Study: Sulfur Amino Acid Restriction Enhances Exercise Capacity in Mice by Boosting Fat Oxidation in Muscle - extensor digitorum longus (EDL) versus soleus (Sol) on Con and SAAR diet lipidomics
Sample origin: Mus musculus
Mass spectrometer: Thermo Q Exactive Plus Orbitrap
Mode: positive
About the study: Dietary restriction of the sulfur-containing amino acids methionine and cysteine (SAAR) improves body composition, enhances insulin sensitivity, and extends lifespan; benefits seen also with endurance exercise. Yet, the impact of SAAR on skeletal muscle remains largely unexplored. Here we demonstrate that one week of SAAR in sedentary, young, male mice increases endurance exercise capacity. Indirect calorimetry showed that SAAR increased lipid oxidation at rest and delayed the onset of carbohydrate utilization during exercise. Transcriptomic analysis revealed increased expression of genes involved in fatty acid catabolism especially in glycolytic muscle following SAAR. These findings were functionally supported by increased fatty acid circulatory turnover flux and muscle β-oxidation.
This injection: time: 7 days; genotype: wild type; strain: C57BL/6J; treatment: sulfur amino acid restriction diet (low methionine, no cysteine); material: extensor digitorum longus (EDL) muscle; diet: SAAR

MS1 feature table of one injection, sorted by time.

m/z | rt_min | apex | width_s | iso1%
699.595 | 17.86 | 5.0e5 | 10 | 39
900.743 | 17.86 | 3.3e5 | 14 | 66
842.702 | 17.86 | 2.5e5 | 8 | -
819.626 | 17.88 | 9.2e5 | 10 | 53
914.781 | 17.88 | 6.1e5 | 21 | 63
885.716 | 17.88 | 2.5e5 | 14 | 53
843.706 | 17.88 | 2.4e5 | 10 | -
273.257 | 17.88 | 2.1e5 | 60 | -
572.525 | 17.88 | 2.0e5 | 22 | -
962.838 | 17.90 | 4.8e5 | 17 | 70
910.750 | 17.90 | 3.6e5 | 13 | 52
896.748 | 17.90 | 2.8e5 | 13 | -
816.708 | 17.90 | 2.4e5 | 10 | -
602.494 | 17.93 | 1.4e6 | 21 | 49
891.785 | 17.93 | 6.4e5 | 24 | -
804.705 | 17.93 | 2.5e5 | 13 | 58
670.556 | 17.93 | 2.5e5 | 31 | -
628.588 | 17.93 | 1.9e5 | 7 | -
696.614 | 17.95 | 6.8e5 | 11 | 46
732.617 | 17.95 | 6.1e5 | 11 | 47
314.248 | 17.95 | 3.4e5 | 17 | -
956.792 | 17.95 | 3.2e5 | 28 | -
522.561 | 17.95 | 2.3e5 | 10 | -
911.731 | 17.97 | 8.0e5 | 13 | 59
860.732 | 17.97 | 4.6e5 | 21 | 60
666.676 | 17.97 | 2.6e5 | 10 | -
437.472 | 17.97 | 2.5e5 | 20 | -
584.504 | 17.97 | 2.3e5 | 7 | -
798.640 | 17.97 | 2.2e5 | 10 | -
871.739 | 17.97 | 2.1e5 | 8 | 63
988.854 | 18.00 | 8.5e5 | 14 | 67
962.679 | 18.00 | 3.0e5 | 8 | 57
892.906 | 18.00 | 2.7e5 | 20 | 65
976.855 | 18.00 | 2.5e5 | 13 | 76
890.781 | 18.02 | 9.8e5 | 27 | -
626.572 | 18.02 | 6.0e5 | 11 | 37
954.776 | 18.02 | 4.4e5 | 36 | 56
790.837 | 18.02 | 3.9e5 | 13 | 59
512.504 | 18.02 | 3.6e5 | 10 | -
613.448 | 18.02 | 3.6e5 | 21 | 48
957.795 | 18.02 | 2.0e5 | 28 | -
937.747 | 18.04 | 8.6e5 | 14 | 64
760.646 | 18.04 | 8.4e5 | 11 | 54
960.823 | 18.04 | 6.9e5 | 13 | 65
527.483 | 18.04 | 6.4e5 | 11 | 32
678.676 | 18.04 | 3.0e5 | 11 | 53
553.520 | 18.04 | 2.8e5 | 7 | -
897.754 | 18.04 | 2.5e5 | 20 | 66
869.722 | 18.04 | 2.3e5 | 11 | -
976.695 | 18.04 | 2.0e5 | 6 | -
886.750 | 18.07 | 8.5e5 | 17 | 65
722.629 | 18.07 | 7.3e5 | 11 | 49
583.426 | 18.07 | 6.7e5 | 10 | 40
570.546 | 18.07 | 3.9e5 | 8 | 44
754.693 | 18.07 | 2.6e5 | 11 | 50
705.602 | 18.07 | 2.4e5 | 8 | -
795.475 | 18.07 | 2.3e5 | 11 | -
840.765 | 18.07 | 2.3e5 | 17 | -
529.462 | 18.09 | 3.5e5 | 8 | -
882.777 | 18.11 | 6.8e5 | 13 | 63
916.797 | 18.11 | 6.6e5 | 25 | 69
340.348 | 18.11 | 2.4e5 | 202 | -
842.666 | 18.11 | 2.3e5 | 6 | -
584.561 | 18.14 | 3.8e5 | 10 | 37
637.613 | 18.14 | 1.9e5 | 6 | -
866.781 | 18.16 | 8.1e5 | 10 | 61
958.808 | 18.16 | 4.0e5 | 15 | -
748.645 | 18.16 | 2.6e5 | 18 | 51
920.792 | 18.16 | 2.2e5 | 20 | 71
738.661 | 18.16 | 1.9e5 | 6 | -
909.795 | 18.18 | 9.9e5 | 15 | 39
608.634 | 18.18 | 6.6e5 | 22 | 44
591.608 | 18.18 | 4.6e5 | 20 | 54
816.719 | 18.18 | 3.1e5 | 43 | -
794.724 | 18.18 | 3.1e5 | 10 | -
819.531 | 18.18 | 2.3e5 | 11 | -
336.326 | 18.18 | 2.3e5 | 221 | -
912.765 | 18.21 | 8.2e5 | 17 | 55
780.707 | 18.21 | 6.4e5 | 10 | 53
646.931 | 18.21 | 5.8e5 | 10 | -
792.708 | 18.21 | 5.4e5 | 15 | 59
766.692 | 18.21 | 3.6e5 | 15 | 60
888.708 | 18.21 | 2.6e5 | 18 | 57
913.746 | 18.21 | 2.3e5 | 13 | -
892.797 | 18.23 | 9.5e5 | 14 | 49
528.477 | 18.23 | 6.0e5 | 8 | 37
522.561 | 18.23 | 4.6e5 | 10 | 49
609.667 | 18.23 | 1.9e5 | 6 | -
764.762 | 18.23 | 1.9e5 | 49 | -
681.419 | 18.25 | 1.2e6 | 10 | 56
800.668 | 18.25 | 1.2e6 | 10 | 52
772.636 | 18.25 | 9.0e5 | 8 | 47
647.987 | 18.25 | 6.8e5 | 10 | 47
762.558 | 18.25 | 6.4e5 | 13 | -
669.439 | 18.25 | 6.4e5 | 10 | 45
511.451 | 18.25 | 5.3e5 | 8 | -
646.941 | 18.25 | 4.4e5 | 8 | -
708.512 | 18.25 | 3.6e5 | 14 | 55
680.691 | 18.25 | 2.8e5 | 18 | -
598.556 | 18.25 | 2.7e5 | 10 | -
